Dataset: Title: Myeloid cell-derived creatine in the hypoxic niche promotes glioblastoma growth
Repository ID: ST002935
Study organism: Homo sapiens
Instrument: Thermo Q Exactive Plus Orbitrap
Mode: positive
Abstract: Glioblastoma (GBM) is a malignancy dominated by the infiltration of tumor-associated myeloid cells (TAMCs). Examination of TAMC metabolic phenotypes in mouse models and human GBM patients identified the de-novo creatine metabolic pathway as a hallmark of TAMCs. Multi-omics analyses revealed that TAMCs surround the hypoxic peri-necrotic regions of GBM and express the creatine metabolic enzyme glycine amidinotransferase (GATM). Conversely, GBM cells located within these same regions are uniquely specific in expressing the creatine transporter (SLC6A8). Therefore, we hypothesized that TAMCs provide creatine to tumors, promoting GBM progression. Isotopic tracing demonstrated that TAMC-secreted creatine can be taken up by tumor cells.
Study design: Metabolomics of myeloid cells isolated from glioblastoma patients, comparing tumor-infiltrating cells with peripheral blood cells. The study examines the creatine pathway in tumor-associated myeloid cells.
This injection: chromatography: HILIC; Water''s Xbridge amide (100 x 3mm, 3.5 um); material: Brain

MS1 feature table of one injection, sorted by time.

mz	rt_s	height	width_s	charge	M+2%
169.0356	548	8.3e5	21	-	-
229.1295	548	8.2e5	15	-	-
197.0921	548	6.5e5	16	-	-
206.1016	548	5.8e5	56	-	-
171.1127	548	4.7e5	21	-	-
295.1289	548	4.4e5	14	-	-
288.0371	548	4.1e5	23	-	-
292.1751	548	2.9e5	8	-	-
307.1319	548	2.7e5	16	-	-
188.0917	548	2.7e5	35	-	-
246.2062	548	2.4e5	17	-	-
239.1489	548	2.3e5	21	-	-
180.1018	548	1.8e5	10	-	-
244.1180	548	1.7e5	19	-	-
111.0552	548	1.3e5	15	-	-
269.1496	548	1.2e5	16	-	-
127.0501	550	1.5e6	10	-	-
216.1422	550	1.4e6	19	-	-
267.1091	550	1.1e6	19	-	-
268.0512	550	1.1e6	21	-	-
283.0817	550	8.7e5	21	-	-
310.1283	550	5.9e5	14	-	-
145.1083	550	4.5e5	21	-	-
268.2020	550	4.1e5	15	-	-
124.0870	550	3.7e5	25	-	-
453.2451	550	3.5e5	17	-	-
133.0607	550	2.6e5	33	-	-
531.1032	550	2.4e5	19	-	-
277.1047	550	2.2e5	27	-	-
154.0861	550	2.1e5	25	-	-
138.0680	550	1.8e5	14	-	-
472.0392	550	1.5e5	14	-	-
213.1233	552	2.0e6	17	1	-
220.1542	552	2.0e6	15	1	-
219.1339	552	1.2e6	14	-	-
263.1236	552	8.0e5	17	-	-
271.1398	552	6.2e5	15	-	-
289.1507	552	3.8e5	14	-	-
192.1017	552	3.7e5	23	-	-
236.1128	552	2.6e5	14	-	-
